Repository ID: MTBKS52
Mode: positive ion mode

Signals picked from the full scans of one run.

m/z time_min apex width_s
103.964 17.46 1.7e1 4
961.500 17.47 3.5e1 9
700.621 17.47 3.0e1 11
642.552 17.47 3.0e1 4
702.620 17.47 2.9e1 6
541.505 17.47 1.8e1 4
441.272 17.48 5.9e1 8
644.556 17.48 5.5e1 6
577.504 17.48 3.7e1 8
273.162 17.48 3.6e1 5
628.545 17.48 3.2e1 6
640.550 17.48 3.0e1 3
506.435 17.48 2.1e1 5
557.422 17.48 2.0e1 5
555.530 17.48 2.0e1 3
742.642 17.48 1.7e1 5
581.540 17.49 3.8e1 4
469.899 17.49 2.9e1 4
629.525 17.49 2.3e1 5
1023.546 17.49 2.0e1 3
675.598 17.50 2.7e1 4
523.477 17.50 1.9e1 2
648.596 17.50 7.6e1 37
538.495 17.50 5.7e1 21
616.534 17.50 5.2e1 13
658.576 17.50 4.9e1 7
575.485 17.50 3.6e1 7
746.691 17.50 1.9e1 4
508.902 17.50 1.5e1 6
524.477 17.51 5.5e1 9
588.509 17.51 5.2e1 20
574.485 17.51 4.5e1 4
401.922 17.51 3.0e1 4
596.564 17.52 6.5e1 15
652.619 17.52 4.5e1 9
522.465 17.52 3.9e1 10
560.473 17.52 3.8e1 6
304.964 17.52 3.0e1 7
549.475 17.52 2.3e1 3
466.403 17.52 2.3e1 2
571.447 17.52 2.2e1 6
518.429 17.52 2.1e1 5
962.501 17.52 1.8e1 4
602.520 17.53 5.9e1 16
633.573 17.53 3.9e1 17
1022.558 17.53 3.8e1 5
680.648 17.53 3.3e1 6
504.419 17.53 1.3e1 5
550.500 17.54 6.2e1 14
536.475 17.54 6.1e1 11
650.606 17.54 5.9e1 7
229.140 17.54 4.1e1 3
563.490 17.54 3.5e1 4
591.522 17.54 3.5e1 6
589.501 17.54 3.5e1 11
823.461 17.54 3.4e1 8
520.446 17.54 2.6e1 6
694.665 17.54 2.3e1 5
103.960 17.54 1.5e1 4
259.142 17.54 1.4e1 5
338.323 17.55 5.0e1 7
441.278 17.55 4.6e1 4
621.577 17.55 4.4e1 11
678.634 17.55 4.1e1 6
663.621 17.55 3.9e1 10
611.576 17.55 3.7e1 5
637.594 17.55 3.4e1 6
642.553 17.55 2.9e1 9
486.226 17.55 2.7e1 17
562.494 17.56 5.8e1 39
576.502 17.56 5.7e1 7
574.490 17.56 3.8e1 7
686.597 17.56 3.0e1 5
730.667 17.56 2.6e1 4
561.484 17.56 2.2e1 4
497.454 17.56 1.7e1 6
705.667 17.56 1.6e1 5
517.414 17.56 1.3e1 4
564.503 17.56 6.2e1 7
273.158 17.56 5.1e1 15
102.133 17.56 4.8e1 6
182.189 17.56 4.3e1 4
429.347 17.56 3.5e1 5
546.473 17.56 3.0e1 3
585.468 17.56 2.5e1 4
559.451 17.56 2.1e1 4
691.642 17.56 2.0e1 3
443.316 17.57 2.6e1 6
521.447 17.57 1.6e1 4
722.350 17.57 1.4e1 4
580.531 17.58 6.6e1 4
674.608 17.58 5.5e1 13
583.559 17.58 3.1e1 4
644.579 17.59 3.6e1 3
563.500 17.59 2.4e1 8
822.455 17.60 4.8e1 4
186.149 17.60 4.5e1 5
595.537 17.60 4.0e1 3
401.912 17.60 3.3e1 4
510.468 17.60 2.8e1 6
455.294 17.60 2.0e1 6
442.289 17.60 1.8e1 4
653.630 17.60 1.7e1 5
672.580 17.61 3.2e1 4
605.534 17.61 2.6e1 4
597.563 17.61 2.5e1 3
539.491 17.61 2.2e1 5
617.525 17.61 2.1e1 5
547.461 17.61 2.3e1 5
598.499 17.61 2.1e1 4
569.816 17.61 2.0e1 6
393.277 17.61 1.6e1 6
105.960 17.62 4.2e1 4
637.587 17.62 2.7e1 4
614.513 17.62 2.6e1 4
650.599 17.63 4.5e1 7
870.726 17.63 4.1e1 3
553.519 17.63 3.0e1 3
841.711 17.63 2.6e1 4
525.472 17.63 1.8e1 3
703.640 17.63 1.6e1 4
145.988 17.63 1.5e1 5
499.875 17.63 1.5e1 3
1021.562 17.64 4.9e1 5
666.765 17.64 3.7e1 5
595.563 17.64 3.5e1 5
630.541 17.64 3.4e1 4
977.722 17.64 2.1e1 2
706.681 17.64 2.1e1 5
628.525 17.64 2.1e1 4
975.749 17.64 2.0e1 4
506.445 17.64 1.7e1 3
530.805 17.65 3.3e1 7
670.574 17.65 3.3e1 11
1221.643 17.65 3.2e1 9
1007.690 17.65 1.6e1 6
877.770 17.66 4.3e1 3
326.863 17.66 2.7e1 6
659.587 17.66 2.4e1 4
703.823 17.66 2.3e1 2
896.724 17.66 2.0e1 4
1144.640 17.66 1.7e1 5
504.412 17.66 1.7e1 4
469.896 17.67 7.0e1 8
673.841 17.67 6.6e1 9
1022.582 17.67 4.6e1 3
730.683 17.67 1.8e1 4
1550.507 17.67 1.7e1 4
802.722 17.67 5.8e1 12
1178.669 17.67 5.4e1 3
938.690 17.67 5.3e1 9
734.739 17.67 4.7e1 6
1278.586 17.67 3.2e1 4
534.466 17.67 3.0e1 3
1450.552 17.67 2.4e1 5
839.787 17.67 2.3e1 5
871.715 17.67 2.0e1 7
532.454 17.67 2.0e1 5
1422.677 17.67 1.8e1 3
1586.564 17.67 1.7e1 5
673.837 17.68 7.5e1 6
1110.686 17.68 6.9e1 11
605.859 17.68 6.4e1 12
594.557 17.68 6.0e1 5
1021.582 17.68 3.6e1 4
1149.687 17.68 3.1e1 6
771.787 17.68 2.2e1 6
665.615 17.68 2.1e1 5
102.095 17.68 1.8e1 12
558.467 17.68 1.8e1 5
506.453 17.68 1.8e1 6
970.623 17.68 1.7e1 8
1246.642 17.69 5.8e1 5
554.537 17.69 3.6e1 5
716.647 17.69 3.3e1 5
536.475 17.70 4.8e1 3
1314.622 17.70 3.9e1 6
431.901 17.70 2.4e1 5
446.864 17.70 2.4e1 7
698.632 17.70 2.3e1 3
602.520 17.71 4.4e1 8
630.548 17.71 3.5e1 4
589.504 17.71 2.8e1 8
960.507 17.71 2.3e1 12
977.708 17.71 2.0e1 4
673.579 17.71 2.0e1 5
741.816 17.72 6.4e1 11
809.796 17.72 6.2e1 8
646.581 17.72 5.9e1 6
595.556 17.72 4.3e1 6
1006.682 17.72 4.0e1 11
1074.651 17.72 3.9e1 5
1081.716 17.72 3.9e1 9
945.776 17.72 3.6e1 4
647.594 17.72 3.3e1 4
551.497 17.72 2.6e1 6
555.532 17.72 2.3e1 8
1178.680 17.72 4.7e1 5
690.637 17.72 4.7e1 6
548.487 17.72 4.6e1 4
652.622 17.72 4.0e1 7
588.508 17.72 3.7e1 4
242.925 17.72 2.5e1 3
605.535 17.72 2.2e1 3
1346.557 17.72 2.1e1 4
592.538 17.73 7.1e1 11
650.609 17.73 5.6e1 5
660.599 17.73 5.0e1 9
877.765 17.73 4.2e1 5
540.514 17.73 4.1e1 12
686.597 17.73 2.9e1 7
1421.695 17.73 2.2e1 5
504.427 17.73 1.9e1 5
606.548 17.74 7.6e1 8
582.557 17.74 5.4e1 9
576.513 17.74 5.1e1 14
1022.580 17.74 3.1e1 4
512.475 17.74 2.4e1 4
1353.622 17.74 2.3e1 3
634.576 17.75 7.6e1 14
522.469 17.75 3.6e1 7
577.503 17.75 3.1e1 5
494.435 17.75 3.1e1 4
661.587 17.75 2.9e1 7
653.621 17.75 2.9e1 9
486.233 17.75 2.6e1 5
663.622 17.75 2.5e1 6
625.606 17.75 2.4e1 4
796.711 17.75 2.0e1 3
482.435 17.75 1.9e1 4
569.547 17.75 1.6e1 4
634.585 17.76 7.1e1 6
618.549 17.76 6.1e1 5
662.603 17.76 5.6e1 5
550.496 17.76 5.2e1 4
596.573 17.76 5.1e1 6
413.249 17.76 3.7e1 7
609.581 17.76 3.7e1 5
692.663 17.76 3.5e1 2
677.614 17.76 2.0e1 5
635.834 17.76 1.5e1 5
636.598 17.77 6.4e1 7
621.403 17.77 5.9e1 3
624.589 17.77 5.7e1 10
536.481 17.77 4.3e1 4
510.470 17.77 3.5e1 4
588.501 17.77 3.5e1 3
571.448 17.77 2.2e1 3
689.621 17.77 2.1e1 8
496.453 17.77 2.1e1 4
644.552 17.78 4.4e1 6
560.481 17.78 3.4e1 3
642.550 17.78 3.0e1 5
648.587 17.78 7.0e1 4
548.479 17.78 3.9e1 3
533.433 17.78 2.3e1 5
744.691 17.78 1.5e1 4
597.578 17.79 2.8e1 3
688.615 17.80 4.2e1 7
672.603 17.80 4.1e1 5
484.787 17.81 7.2e1 3
102.514 17.82 5.9e1 3
105.964 17.82 3.8e1 5
137.968 17.83 5.6e1 4
117.963 17.83 4.9e1 4
158.006 17.84 5.9e1 9
199.984 17.84 2.0e1 6
130.011 17.87 3.7e1 4
215.881 17.87 2.3e1 3
527.655 17.87 1.4e1 3
341.795 17.88 7.1e1 4
253.903 17.88 5.7e1 4
353.814 17.88 4.7e1 5
342.798 17.88 2.8e1 5
212.880 17.88 2.6e1 4
525.647 17.88 2.1e1 4
374.752 17.88 1.9e1 5
139.470 17.88 1.9e1 4
174.954 17.89 4.2e1 3
293.846 17.89 2.6e1 6
276.879 17.89 1.8e1 4
422.752 17.89 1.7e1 4
139.925 17.89 1.3e1 3
131.934 17.90 6.1e1 4
163.993 17.90 2.1e1 7
217.856 17.90 2.0e1 5
479.676 17.90 1.3e1 3
156.970 17.91 5.2e1 3
358.796 17.91 4.7e1 4
420.764 17.91 3.7e1 6
301.871 17.91 3.1e1 4
109.025 17.91 1.7e1 7
127.972 17.91 1.6e1 3
102.514 17.91 1.3e1 3
169.979 17.92 6.7e1 10
262.855 17.92 2.9e1 6
273.879 17.92 1.7e1 5
275.879 17.93 5.0e1 3
453.762 17.93 4.9e1 4
143.961 17.93 4.2e1 4
129.956 17.93 1.6e1 3
114.973 17.94 6.4e1 5
363.778 17.94 4.7e1 7
494.778 17.94 3.7e1 3
153.009 17.94 2.0e1 4
160.967 17.94 1.9e1 5
163.989 17.94 1.6e1 7
408.767 17.94 6.2e1 3
145.933 17.94 4.0e1 5
299.884 17.94 3.2e1 4
451.746 17.94 1.5e1 4
300.884 17.95 3.5e1 5
110.524 17.95 3.2e1 14
117.940 17.95 2.9e1 7
136.464 17.95 1.7e1 12
130.012 17.95 1.7e1 7
127.462 17.95 1.6e1 5
127.968 17.95 1.5e1 6
156.969 17.96 4.6e1 4
111.521 17.96 1.6e1 7
159.968 17.97 6.8e1 11
171.993 17.97 6.1e1 12
455.752 17.97 2.7e1 3
127.458 17.97 1.5e1 4
537.683 17.97 1.3e1 5
144.988 17.98 3.9e1 6
147.970 17.99 7.4e1 12
169.975 17.99 5.2e1 5
210.922 17.99 3.0e1 8
155.989 17.99 2.9e1 6
263.859 17.99 2.3e1 6
199.985 17.99 1.8e1 4
234.944 18.00 7.1e1 3
490.689 18.00 1.4e1 5
112.962 18.00 5.0e1 10
133.972 18.00 2.3e1 5
125.474 18.00 1.9e1 11
223.903 18.00 1.8e1 9
146.981 18.01 2.9e1 5
275.879 18.02 3.7e1 4
185.915 18.02 1.7e1 11
412.732 18.02 1.5e1 8
334.856 18.03 6.4e1 10
305.859 18.03 4.2e1 5
451.758 18.03 1.9e1 5
206.427 18.03 1.9e1 3
131.934 18.03 1.4e1 8
185.961 18.05 3.4e1 7
144.982 18.05 2.5e1 6
127.461 18.05 1.6e1 6
193.919 18.05 7.7e1 12
140.997 18.05 1.5e1 5
180.983 18.05 1.4e1 6
241.875 18.06 4.8e1 4
131.971 18.07 2.1e1 6
195.917 18.07 1.4e1 5
287.877 18.08 6.6e1 13
263.852 18.08 2.5e1 4
300.877 18.08 1.5e1 5
414.721 18.09 4.2e1 5
293.836 18.10 4.7e1 6
415.731 18.10 1.6e1 3
171.993 18.11 3.8e1 5
165.448 18.11 2.8e1 10
144.935 18.11 1.3e1 7
363.775 18.12 3.8e1 4
131.975 18.12 2.0e1 9
117.944 18.13 2.8e1 4
114.971 18.14 6.0e1 17
139.968 18.15 7.1e1 28
420.763 18.15 1.5e1 3
223.907 18.15 1.4e1 5
304.872 18.16 2.6e1 6
260.871 18.16 2.0e1 9
262.851 18.16 1.6e1 9
159.970 18.16 6.1e1 15
142.964 18.18 7.1e1 35
234.940 18.18 4.2e1 9
244.866 18.18 2.3e1 3
184.983 18.18 2.0e1 4
102.020 18.19 1.4e1 9
139.965 18.22 7.1e1 5
276.887 18.23 2.6e1 7
149.952 18.23 1.6e1 3
111.976 18.24 6.9e1 12
236.935 18.24 1.8e1 6
115.971 18.25 4.2e1 19
363.771 18.27 2.6e1 7
100.513 18.27 1.5e1 7
193.918 18.27 5.5e1 9
131.975 18.27 1.4e1 5
318.768 18.27 1.3e1 7
149.957 18.27 1.3e1 3
143.964 18.28 4.8e1 24
147.965 18.28 1.3e1 8
263.853 18.29 3.2e1 8
334.846 18.29 2.6e1 5
186.954 18.30 6.1e1 5
287.882 18.31 4.7e1 4
159.970 18.31 3.9e1 9
